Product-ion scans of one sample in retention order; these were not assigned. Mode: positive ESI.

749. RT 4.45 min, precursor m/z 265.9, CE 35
Vs, above 60% of base peak	249.1
M, 5-25%	234.2, 261.2
W, below 5%	236.1, 191.2, 258.9, 232.2, 235.2, 176.9, 194.1, 189.1

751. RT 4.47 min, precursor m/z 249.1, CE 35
Vs, above 60% of base peak	173.0
S, 25-60%	115.0
M, 5-25%	117.1, 101.0, 231.1
W, below 5%	175.1, 174.3, 116.4, 132.9, 191.0

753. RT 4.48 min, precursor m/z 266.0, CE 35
Vs, above 60% of base peak	249.1
M, 5-25%	234.1
W, below 5%	261.1, 236.2, 191.1, 232.1, 189.1

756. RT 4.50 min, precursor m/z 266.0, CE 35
Vs, above 60% of base peak	249.1
M, 5-25%	234.1
W, below 5%	261.1, 236.1, 191.1

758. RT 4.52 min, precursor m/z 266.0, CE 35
Vs, above 60% of base peak	249.1
M, 5-25%	234.1
W, below 5%	261.1, 236.2, 191.1, 189.2, 232.1

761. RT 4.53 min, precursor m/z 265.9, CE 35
Vs, above 60% of base peak	249.0
W, below 5%	234.2, 261.2, 236.2, 191.0, 232.1

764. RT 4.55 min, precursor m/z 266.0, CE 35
Vs, above 60% of base peak	249.0
W, below 5%	234.2, 261.2, 236.1, 191.2

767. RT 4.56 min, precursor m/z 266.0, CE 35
Vs, above 60% of base peak	249.0
W, below 5%	234.1, 261.3, 236.2, 191.2

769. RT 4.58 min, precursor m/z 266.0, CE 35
Vs, above 60% of base peak	249.1
W, below 5%	234.2, 236.2, 261.2, 191.2

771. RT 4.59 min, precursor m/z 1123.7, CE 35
Vs, above 60% of base peak	1065.6
S, 25-60%	1066.6
M, 5-25%	1105.6, 1067.7, 1106.7, 994.5, 1107.7, 995.6
W, below 5%	1037.6, 1095.6, 863.3, 1038.6, 1096.7, 1061.6, 898.6, 864.5, 948.6, 1062.8

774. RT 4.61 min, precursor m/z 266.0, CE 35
Vs, above 60% of base peak	249.1
W, below 5%	234.1, 236.2, 261.2, 191.2

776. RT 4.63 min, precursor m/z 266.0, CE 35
Vs, above 60% of base peak	249.0
W, below 5%	234.1, 261.3, 236.0, 191.1

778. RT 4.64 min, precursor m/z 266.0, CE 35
Vs, above 60% of base peak	249.1
W, below 5%	223.9, 234.1, 225.1, 261.2, 236.1, 241.8, 232.1, 225.9, 191.0

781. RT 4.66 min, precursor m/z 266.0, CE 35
Vs, above 60% of base peak	249.0
M, 5-25%	224.0, 224.9
W, below 5%	241.8, 226.1, 234.4, 242.9, 261.1, 243.9

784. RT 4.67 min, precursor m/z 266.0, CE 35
Vs, above 60% of base peak	249.1, 224.0
M, 5-25%	224.9, 226.1, 241.8, 242.8
W, below 5%	243.8, 234.2, 247.1, 261.4

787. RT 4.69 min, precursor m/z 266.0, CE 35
Vs, above 60% of base peak	223.9, 249.1
S, 25-60%	225.0, 225.9
M, 5-25%	241.8, 242.8
W, below 5%	243.8, 234.2, 220.0, 245.6

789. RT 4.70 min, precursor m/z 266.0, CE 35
Vs, above 60% of base peak	224.0
S, 25-60%	249.0, 225.0
M, 5-25%	241.8, 225.9, 242.8
W, below 5%	243.9

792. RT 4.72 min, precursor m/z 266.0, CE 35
Vs, above 60% of base peak	223.9
S, 25-60%	224.9, 249.2
M, 5-25%	226.0, 241.8, 242.8
W, below 5%	243.8

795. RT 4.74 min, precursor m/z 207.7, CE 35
Vs, above 60% of base peak	151.0
S, 25-60%	133.2, 145.1, 167.0, 177.2, 89.1
M, 5-25%	191.0, 152.1, 166.4, 189.1
W, below 5%	137.0, 134.1, 187.4, 146.1, 186.3, 178.1, 204.1, 163.1, 101.1, 90.1, 192.2, 119.1, 107.1, 202.1, 188.1, 195.8, 139.0

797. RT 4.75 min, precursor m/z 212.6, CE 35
Vs, above 60% of base peak	166.8
M, 5-25%	172.0
W, below 5%	171.2, 170.1, 190.9, 195.1, 184.8

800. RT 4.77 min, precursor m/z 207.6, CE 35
Vs, above 60% of base peak	151.1
S, 25-60%	133.0, 145.0, 166.9
M, 5-25%	89.1, 177.0, 191.1, 152.1
W, below 5%	134.1, 189.1, 166.2, 137.0, 186.5, 187.3, 146.1, 178.1, 163.1, 196.6, 101.0, 90.1, 119.0, 192.1

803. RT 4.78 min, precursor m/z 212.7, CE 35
Vs, above 60% of base peak	166.8
M, 5-25%	172.0
W, below 5%	171.2, 170.2, 195.0, 184.5

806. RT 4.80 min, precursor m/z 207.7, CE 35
Vs, above 60% of base peak	151.0
S, 25-60%	133.0, 166.8, 145.1
M, 5-25%	89.1, 177.0, 191.2, 152.1
W, below 5%	189.1, 146.2, 134.1, 186.8, 137.0, 192.2, 163.1, 165.1, 107.1, 188.3, 196.1, 101.1, 204.2

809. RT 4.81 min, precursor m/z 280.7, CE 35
Vs, above 60% of base peak	239.8
M, 5-25%	257.6
W, below 5%	256.9

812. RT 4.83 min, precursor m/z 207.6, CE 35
Vs, above 60% of base peak	151.0
S, 25-60%	133.1, 145.0, 89.1
M, 5-25%	167.0, 177.0, 191.1, 152.1
W, below 5%	166.3, 134.2, 146.2, 189.1, 186.4, 90.1, 190.2, 178.2, 165.1, 101.1, 163.1, 187.3, 119.1, 202.1, 195.6

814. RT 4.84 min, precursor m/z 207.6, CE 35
Vs, above 60% of base peak	151.0
S, 25-60%	133.0, 166.9, 145.0
M, 5-25%	89.1, 177.0, 152.1, 166.2, 191.1
W, below 5%	189.0, 187.6, 186.8, 134.1, 101.0, 146.0, 165.1, 163.2, 195.5, 185.8, 90.0, 137.1, 107.1, 190.3, 188.2

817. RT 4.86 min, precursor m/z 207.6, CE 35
Vs, above 60% of base peak	151.0
S, 25-60%	133.1, 145.1
M, 5-25%	89.1, 166.9, 177.0, 152.1, 191.1
W, below 5%	186.4, 146.1, 166.2, 134.1, 187.8, 189.0, 101.1, 165.0, 107.0, 194.6, 195.6, 163.2, 178.1, 119.2

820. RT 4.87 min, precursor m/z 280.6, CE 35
Vs, above 60% of base peak	239.9
M, 5-25%	257.6

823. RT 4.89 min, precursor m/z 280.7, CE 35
Vs, above 60% of base peak	239.9
M, 5-25%	257.5
W, below 5%	256.9

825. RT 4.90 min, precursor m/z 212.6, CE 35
Vs, above 60% of base peak	166.9
M, 5-25%	172.0
W, below 5%	171.2, 170.1, 190.9

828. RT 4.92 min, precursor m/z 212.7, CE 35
Vs, above 60% of base peak	166.8
M, 5-25%	171.9
W, below 5%	171.3, 170.1, 191.2, 184.8

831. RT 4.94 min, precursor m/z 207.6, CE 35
Vs, above 60% of base peak	151.0
S, 25-60%	133.1, 145.1
M, 5-25%	89.0, 167.0, 191.0, 177.1, 152.1
W, below 5%	134.1, 166.1, 165.2, 186.4, 189.1, 101.0, 146.1, 187.5, 190.1, 188.2, 107.0, 163.0, 183.2, 178.1

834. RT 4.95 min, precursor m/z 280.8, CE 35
Vs, above 60% of base peak	239.8
W, below 5%	257.8, 257.0

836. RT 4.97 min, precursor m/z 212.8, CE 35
Vs, above 60% of base peak	166.9
M, 5-25%	171.9
W, below 5%	171.2, 170.0

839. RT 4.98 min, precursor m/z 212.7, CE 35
Vs, above 60% of base peak	166.9
M, 5-25%	171.9
W, below 5%	171.2, 170.1, 184.7

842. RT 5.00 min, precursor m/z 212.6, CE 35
Vs, above 60% of base peak	166.8
M, 5-25%	172.0
W, below 5%	171.3, 170.1, 184.4

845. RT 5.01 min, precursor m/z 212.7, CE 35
Vs, above 60% of base peak	166.8
M, 5-25%	171.9
W, below 5%	171.2, 170.1, 184.5, 190.8

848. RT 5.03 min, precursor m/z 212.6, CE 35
Vs, above 60% of base peak	166.8
M, 5-25%	171.9
W, below 5%	171.2, 191.2, 170.1, 190.3, 199.4, 184.7, 200.4

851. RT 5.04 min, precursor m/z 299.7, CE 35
Vs, above 60% of base peak	258.9
M, 5-25%	276.7, 260.0

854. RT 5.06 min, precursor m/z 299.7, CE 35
Vs, above 60% of base peak	258.8
M, 5-25%	259.9, 276.6

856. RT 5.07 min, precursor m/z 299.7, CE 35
Vs, above 60% of base peak	258.8
M, 5-25%	259.9, 276.6

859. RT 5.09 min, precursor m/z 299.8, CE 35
Vs, above 60% of base peak	258.9
M, 5-25%	260.0, 276.6

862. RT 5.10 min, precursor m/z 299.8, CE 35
Vs, above 60% of base peak	258.9
M, 5-25%	260.0, 276.7
W, below 5%	276.1, 277.8

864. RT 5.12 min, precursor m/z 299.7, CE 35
Vs, above 60% of base peak	258.9
M, 5-25%	260.0, 276.7

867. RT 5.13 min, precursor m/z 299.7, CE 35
Vs, above 60% of base peak	258.9
M, 5-25%	276.6, 260.0

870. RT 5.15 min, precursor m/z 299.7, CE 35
Vs, above 60% of base peak	258.9
M, 5-25%	276.6, 260.0

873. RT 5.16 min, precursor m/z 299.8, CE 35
Vs, above 60% of base peak	258.9
M, 5-25%	259.9, 276.6

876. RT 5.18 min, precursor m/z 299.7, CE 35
Vs, above 60% of base peak	258.9
M, 5-25%	276.6, 259.9

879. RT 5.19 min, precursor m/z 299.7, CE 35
Vs, above 60% of base peak	258.9
M, 5-25%	276.7, 259.9
W, below 5%	276.0

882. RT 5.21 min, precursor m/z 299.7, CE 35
Vs, above 60% of base peak	258.9
M, 5-25%	260.0, 276.6

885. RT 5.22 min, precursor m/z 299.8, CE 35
Vs, above 60% of base peak	258.9
M, 5-25%	260.0, 276.7
W, below 5%	277.8

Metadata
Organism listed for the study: Lotus japonicus
Acquired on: LTQ-FT (Thermo Fisher Scientific)
Sample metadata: tissue: flower; ecotype: MG-20; organism: Lotus japonicus
Dataset: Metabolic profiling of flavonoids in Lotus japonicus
